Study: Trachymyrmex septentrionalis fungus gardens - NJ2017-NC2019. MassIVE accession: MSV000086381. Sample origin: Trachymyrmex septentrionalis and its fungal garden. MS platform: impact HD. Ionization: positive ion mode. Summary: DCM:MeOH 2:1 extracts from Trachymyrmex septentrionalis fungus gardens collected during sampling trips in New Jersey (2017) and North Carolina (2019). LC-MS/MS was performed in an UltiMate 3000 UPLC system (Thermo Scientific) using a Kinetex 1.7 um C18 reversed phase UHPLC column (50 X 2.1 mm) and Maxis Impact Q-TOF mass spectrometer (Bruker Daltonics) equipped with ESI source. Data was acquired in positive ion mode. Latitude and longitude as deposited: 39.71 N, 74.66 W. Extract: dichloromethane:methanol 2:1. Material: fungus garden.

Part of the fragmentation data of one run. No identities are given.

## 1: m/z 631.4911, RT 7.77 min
+++, above 30% of base peak: 631.4918
++, 10-30%: 629.3741
+, below 10%: 313.2624,314.2698,319.2146,320.2178,321.2287,324.3516,352.3853,375.2429,376.2492,377.2562,628.5225,629.4817

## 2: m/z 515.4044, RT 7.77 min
+++, above 30% of base peak: 483.3776,515.4045
++, 10-30%: 484.3820
+, below 10%: 256.2489,283.2528,485.3868,512.4972,513.4223

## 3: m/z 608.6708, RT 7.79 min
+++, above 30% of base peak: 608.6705
++, 10-30%: 296.3200,352.3857
+, below 10%: 153.1040,165.0698,183.1182,251.2216,282.3027,297.3230,300.3138,313.2630,324.3531,338.3690,353.3890,356.3807,590.6603,591.6637,606.6854

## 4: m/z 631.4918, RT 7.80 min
+++, above 30% of base peak: 631.4911
++, 10-30%: 319.2141
+, below 10%: 313.2636,320.2184,321.2285,324.3533,349.2276,352.3869,375.2433,376.2467,377.2573,629.3726,629.5107

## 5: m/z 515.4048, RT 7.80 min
+++, above 30% of base peak: 483.3769,515.4044
++, 10-30%: 484.3819
+, below 10%: 256.2502,283.2525,485.3823,513.4301

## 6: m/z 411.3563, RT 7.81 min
+++, above 30% of base peak: 411.3568
++, 10-30%: 81.0396,95.0547,107.0580,121.0751,149.1113,161.0753,163.1267,175.0920,275.2603,368.3773
+, below 10%: 111.0893,145.0775,157.0802,163.0905,177.1444,393.3492,409.3424

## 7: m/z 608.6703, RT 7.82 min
+++, above 30% of base peak: 608.6703
++, 10-30%: 296.3205,352.3855
+, below 10%: 165.0699,181.1035,183.1189,251.2236,297.3239,300.3151,313.2626,324.3517,338.3697,353.2599,353.3891,356.3807,590.6595,591.4985,591.6626

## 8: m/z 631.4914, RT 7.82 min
+++, above 30% of base peak: 631.4912
++, 10-30%: 319.2147,629.3730
+, below 10%: 313.2644,314.2661,320.2176,321.2280,324.3539,352.3859,375.2436,376.2470,377.2554,474.3113,530.3740,586.4357,628.5028,629.4886,629.5251

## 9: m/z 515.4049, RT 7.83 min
+++, above 30% of base peak: 483.3773,515.4047
++, 10-30%: 484.3806
+, below 10%: 123.0908,206.1728,256.2503,274.2596,283.2492,412.3826,485.3876,512.5029,513.4265,513.5079

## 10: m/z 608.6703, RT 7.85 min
+++, above 30% of base peak: 608.6702
++, 10-30%: 296.3197,352.3851
+, below 10%: 282.3038,297.3225,300.3137,313.2628,324.3531,338.3690,353.3891,354.3921,356.3809,357.3816,590.6572,591.4978,591.6635,592.6639,606.6597

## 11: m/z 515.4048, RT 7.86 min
+++, above 30% of base peak: 483.3769,515.4044
++, 10-30%: 484.3812
+, below 10%: 206.1725,256.2491,283.2519,284.2557,485.3862,494.4826,512.5024,513.4192,513.5051

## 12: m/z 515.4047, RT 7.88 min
+++, above 30% of base peak: 483.3772,515.4041
++, 10-30%: 484.3804
+, below 10%: 256.2492,283.2515,284.2519,485.3836,512.4986,513.4140,513.5054

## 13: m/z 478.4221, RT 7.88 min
+++, above 30% of base peak: 478.4214
++, 10-30%: 240.1823,268.1777,446.3935,450.4278,451.4298,460.4116
+, below 10%: 154.1016,177.0352,186.1290,250.1687,292.2855,294.3036,418.3962,447.3963,448.4086,461.4136,476.4335

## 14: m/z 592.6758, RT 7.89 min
+++, above 30% of base peak: 592.6746
+, below 10%: 284.3216,533.2547,549.3471,589.4362,589.4819,590.4858

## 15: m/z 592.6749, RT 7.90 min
+++, above 30% of base peak: 592.6754
+, below 10%: 81.0377,95.0567,284.3212,312.3144,340.3809,533.2527,549.3574,589.4430,589.4797,590.4719,590.6528

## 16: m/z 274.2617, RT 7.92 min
+++, above 30% of base peak: 274.2598
++, 10-30%: 88.0470,254.2361,256.2503
+, below 10%: 102.0648,106.0610,230.2293,257.2545,272.2445

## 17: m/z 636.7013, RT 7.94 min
+++, above 30% of base peak: 636.7014
++, 10-30%: 324.3544,352.3857
+, below 10%: 179.1246,180.0830,284.2112,296.3191,310.3317,325.3567,328.3461,353.3887,356.3849,469.3648,618.6921,619.6951,633.4482,633.5041,634.5081

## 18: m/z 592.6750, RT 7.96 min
+++, above 30% of base peak: 592.6743
+, below 10%: 284.3188,340.3856,533.2548,549.3472,589.4833,590.4776,590.6603

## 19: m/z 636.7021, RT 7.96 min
+++, above 30% of base peak: 636.7018
++, 10-30%: 324.3527,352.3860
+, below 10%: 180.0814,212.1130,284.2118,325.3550,328.3474,338.3666,351.2759,353.3888,356.3816,618.6903,619.6964,633.5129,634.1584,634.4504,634.5159

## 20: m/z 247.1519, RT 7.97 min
+++, above 30% of base peak: 124.0611
++, 10-30%: 107.0335,148.0647
+, below 10%: 83.0302,108.0378,125.0620,149.0676,165.0919,189.0925

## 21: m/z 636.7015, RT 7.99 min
+++, above 30% of base peak: 636.7025
++, 10-30%: 324.3527,352.3864
+, below 10%: 135.0914,284.2123,325.3571,328.3517,338.3645,353.3922,354.3936,356.3806,380.4180,618.6938,619.6917,633.4999,633.5525,634.5061,634.6848

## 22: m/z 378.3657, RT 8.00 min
+++, above 30% of base peak: 140.1195,168.1179,350.3701,378.3663
++, 10-30%: 351.3731
+, below 10%: 84.0496,95.0562,109.0766,110.0737,111.0898,123.0913,141.1217,236.2245,292.2865,293.2877,294.3073,348.3633,376.3476

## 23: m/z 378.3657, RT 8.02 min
+++, above 30% of base peak: 140.1196,350.3692,378.3648
++, 10-30%: 168.1192,351.3752
+, below 10%: 81.0413,84.0463,96.0511,109.0746,110.0693,123.0926,138.1051,141.1228,157.0803,292.2861,293.2932,294.3036,360.3643

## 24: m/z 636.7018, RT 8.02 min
+++, above 30% of base peak: 636.7019
++, 10-30%: 324.3521,352.3841
+, below 10%: 180.0813,212.1109,284.2111,296.3198,325.3537,328.3448,353.3884,356.3785,380.4188,469.3605,618.6934,619.6990,633.5131,634.5041,634.6911

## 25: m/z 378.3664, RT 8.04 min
+++, above 30% of base peak: 140.1203,168.1180,350.3700,378.3655
++, 10-30%: 141.1225,351.3721
+, below 10%: 81.0397,84.0499,93.0402,95.0556,96.0518,109.0740,111.0722,123.0901,138.1069,154.1368,169.1208,292.2873

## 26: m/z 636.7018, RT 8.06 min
+++, above 30% of base peak: 636.7025
++, 10-30%: 324.3539,352.3841
+, below 10%: 180.0816,284.2102,325.3540,338.3681,353.3893,356.3810,364.3135,380.4187,618.6917,619.6924,633.4482,633.5042,633.5445,634.5051,634.5587

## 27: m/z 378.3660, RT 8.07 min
+++, above 30% of base peak: 140.1198,168.1179,350.3684,378.3647
++, 10-30%: 351.3740
+, below 10%: 81.0406,84.0502,93.0408,95.0561,96.0514,107.0567,110.0689,123.0910,141.1254,154.1369,157.0779,292.2866,294.3039

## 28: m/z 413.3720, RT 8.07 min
+++, above 30% of base peak: 97.0361,109.0373,413.3715
++, 10-30%: 81.0380,123.0547
+, below 10%: 95.0543,97.0710,109.0736,110.0414,145.0764,149.1105,163.0902,173.1123,175.0929,189.1445,201.1476,395.3575,411.3574

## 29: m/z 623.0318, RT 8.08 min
+++, above 30% of base peak: 477.9850,540.0048,558.0179,620.7070,623.0310
++, 10-30%: 331.9442,393.9639,413.9709,415.9633,455.9847,475.9883,541.0042
+, below 10%: 269.9241,289.9312,351.9507,457.9765,559.0196,620.5019

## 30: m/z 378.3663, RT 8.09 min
+++, above 30% of base peak: 140.1201,168.1178,350.3690,378.3652
++, 10-30%: 292.2882,351.3730
+, below 10%: 70.0318,84.0498,95.0567,96.0533,109.0752,110.0687,141.1230,154.1363,169.1227,209.0618,294.3028,360.3542
